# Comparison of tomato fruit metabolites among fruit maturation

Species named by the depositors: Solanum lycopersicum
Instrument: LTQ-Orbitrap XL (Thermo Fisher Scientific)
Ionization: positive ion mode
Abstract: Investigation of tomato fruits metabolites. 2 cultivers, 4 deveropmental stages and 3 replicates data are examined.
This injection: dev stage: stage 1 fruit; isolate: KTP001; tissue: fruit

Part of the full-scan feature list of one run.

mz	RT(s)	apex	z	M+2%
133.032	78	1.1e6	-	-
157.013	78	8.6e5	1	-
139.003	78	4.8e5	-	-
348.070	78	4.4e5	-	-
104.053	78	4.3e5	-	-
195.088	78	3.2e5	1	-
215.016	78	2.8e5	-	-
189.123	78	2.2e5	-	-
322.077	79	6.0e5	-	-
170.081	79	4.4e5	-	-
402.088	79	4.1e5	1	-
154.086	79	3.6e5	-	-
137.060	79	3.3e5	-	-
131.053	79	2.9e5	-	-
132.102	80	1.3e7	-	-
147.076	81	8.8e5	-	-
409.019	81	3.6e5	-	-
438.981	81	2.8e5	1	-
165.055	84	1.4e6	-	-
324.129	84	1.0e6	1	-
132.102	85	8.1e7	1	-
182.081	85	1.0e7	-	-
133.099	85	2.8e5	-	-
182.081	87	3.4e7	1	1
132.103	87	2.0e6	-	-
374.108	87	4.7e5	1	-
165.055	88	1.2e7	1	-
136.076	88	4.1e6	1	-
147.044	88	6.6e5	1	-
123.044	88	4.3e5	1	-
119.049	88	3.3e5	-	-
363.155	88	2.2e5	1	-
136.076	90	3.5e6	1	-
182.084	90	4.2e5	-	-
176.092	91	6.3e5	1	-
166.058	92	8.1e5	-	-
294.118	92	2.2e5	1	-
121.065	93	7.0e5	1	-
138.091	93	4.3e5	1	-
206.102	93	2.2e5	-	-
102.091	97	7.7e5	-	-
132.102	98	6.9e6	-	-
268.104	98	3.1e6	1	-
136.062	98	4.0e5	-	-
171.149	100	3.2e5	-	-
102.091	101	7.9e5	-	-
147.076	101	6.1e5	-	-
163.060	101	3.1e5	-	-
102.091	105	7.9e5	-	-
284.099	108	1.0e6	1	9
195.088	110	3.4e5	-	-
152.057	111	7.7e5	1	-
118.086	111	5.5e5	-	-
145.050	111	3.6e5	-	-
168.088	111	3.2e5	-	-
132.102	113	1.9e6	-	-
132.102	117	1.9e6	-	-
145.050	120	3.6e5	-	-
160.076	122	4.1e5	-	-
132.102	126	1.7e6	-	-
163.060	126	2.9e5	-	-
130.050	128	5.3e5	-	-
118.086	129	5.3e5	-	-
195.088	129	3.3e5	1	-
166.086	131	5.0e5	-	-
171.149	131	3.9e5	-	-
130.050	135	5.3e5	-	-
120.081	136	8.8e5	-	-
132.102	138	1.6e6	-	-
160.076	140	3.2e6	1	-
120.081	141	4.4e6	1	-
177.102	141	1.6e6	1	-
160.076	142	3.4e6	1	-
166.086	143	3.4e7	1	-
131.049	145	3.9e5	-	-
167.083	147	3.6e5	-	-
120.081	148	3.9e7	1	-
166.096	148	3.1e5	1	-
166.075	148	3.0e5	-	-
166.089	149	1.9e6	1	23
149.060	149	1.7e6	1	-
166.083	149	1.5e6	1	28
166.099	149	2.6e5	1	-
331.165	151	6.7e5	1	-
103.054	151	6.6e5	-	-
166.086	152	1.1e8	1	-
120.081	152	4.2e7	1	-
131.049	152	7.0e5	1	-
148.076	152	3.0e5	-	-
167.090	153	1.0e7	1	-
120.078	155	2.2e5	-	-
120.081	157	3.3e7	1	-
166.086	161	3.1e7	1	-
102.091	169	7.5e5	-	-
132.102	172	1.1e6	-	-
163.060	172	2.6e5	-	-
198.097	172	2.4e5	1	-
145.050	173	3.3e5	-	-
118.086	178	3.2e5	-	-
195.088	179	3.4e5	-	-
130.050	181	3.8e5	-	-
102.091	184	8.2e5	-	-
145.050	188	3.4e5	-	-
102.091	189	7.7e5	-	-
180.087	189	2.9e5	1	-
132.102	194	8.9e5	-	-
127.039	200	3.1e5	-	-
145.050	204	3.3e5	1	-
195.088	205	3.5e5	-	-
130.050	207	3.3e5	-	-
220.118	211	9.5e5	1	-
132.102	211	7.5e5	-	-
195.088	211	3.3e5	-	-
102.091	213	8.5e5	-	-
122.096	214	4.2e5	1	-
121.122	214	2.2e5	-	-
105.070	217	3.6e5	-	-
102.091	222	7.8e5	-	-
145.050	222	3.3e5	-	-
121.122	239	2.5e5	-	-
195.088	241	3.7e5	-	-
158.003	241	3.2e5	-	-
102.091	248	8.8e5	-	-
132.102	265	4.2e5	-	-
166.086	265	3.5e5	-	-
130.050	267	3.2e5	-	-
102.091	272	8.3e5	-	-
127.039	272	2.6e5	-	-
102.091	294	8.5e5	-	-
127.039	294	2.8e5	-	-
220.118	294	2.3e5	1	-
382.171	296	2.4e5	1	-
145.050	302	3.1e5	-	-
127.039	304	2.7e5	-	-
193.134	315	2.5e5	1	-
102.091	319	9.6e5	-	-
195.088	320	3.9e5	-	-
102.091	328	9.0e5	-	-
102.091	333	8.8e5	-	-
188.071	334	6.4e6	-	-
205.097	336	7.3e6	-	-
146.060	337	3.2e5	-	-
145.050	337	2.6e5	-	-
284.197	338	5.2e5	1	-
189.074	340	1.3e6	-	-
188.073	340	2.6e5	-	-
102.091	343	8.4e5	-	-
205.097	344	1.7e7	1	-
188.071	344	1.4e7	1	1
409.187	344	1.0e6	1	-
189.074	346	1.7e6	1	-
146.060	346	5.3e5	1	-
205.094	347	2.6e5	-	-
205.101	348	2.4e5	1	30
102.091	355	8.4e5	-	-
236.184	357	3.4e5	-	-
102.091	358	8.5e5	-	-
207.149	360	2.9e5	-	-
127.039	360	2.6e5	-	-
145.050	360	2.5e5	-	-
195.088	365	3.5e5	-	-
102.091	366	9.7e5	-	-
446.250	372	3.5e5	1	3
251.139	374	6.1e5	1	-
195.088	374	3.3e5	-	-
240.171	377	2.6e5	1	-
195.088	387	3.2e5	-	-
144.081	391	5.8e5	-	-
102.091	393	5.9e5	-	-
161.107	394	6.4e5	-	-
144.081	403	4.9e6	1	1
161.107	403	1.8e6	1	-
145.084	403	5.5e5	1	-
144.081	408	3.6e6	1	-
265.155	412	3.3e5	1	-
298.097	414	4.9e5	1	4
102.091	416	6.8e5	-	-
195.088	423	3.3e5	-	-
130.050	427	3.0e5	-	-
102.091	429	7.9e5	-	-
254.186	431	3.2e5	1	-
195.088	446	3.7e5	-	-
295.129	457	2.5e5	1	-
102.091	460	7.9e5	-	-
416.239	462	5.8e5	1	-
102.091	468	8.4e5	-	-
102.091	481	9.1e5	-	-
195.088	488	3.7e5	-	-
102.091	490	1.0e6	-	-
450.197	509	2.4e5	1	-
102.091	518	9.7e5	-	-
265.143	525	5.7e5	1	-
462.233	525	3.8e5	1	-
427.196	525	3.5e5	1	-
445.207	525	3.5e5	1	-
130.050	525	2.8e5	-	-
344.134	530	3.8e6	1	1
165.055	530	4.1e5	1	-
102.091	537	9.5e5	-	-
293.149	542	3.5e5	1	-
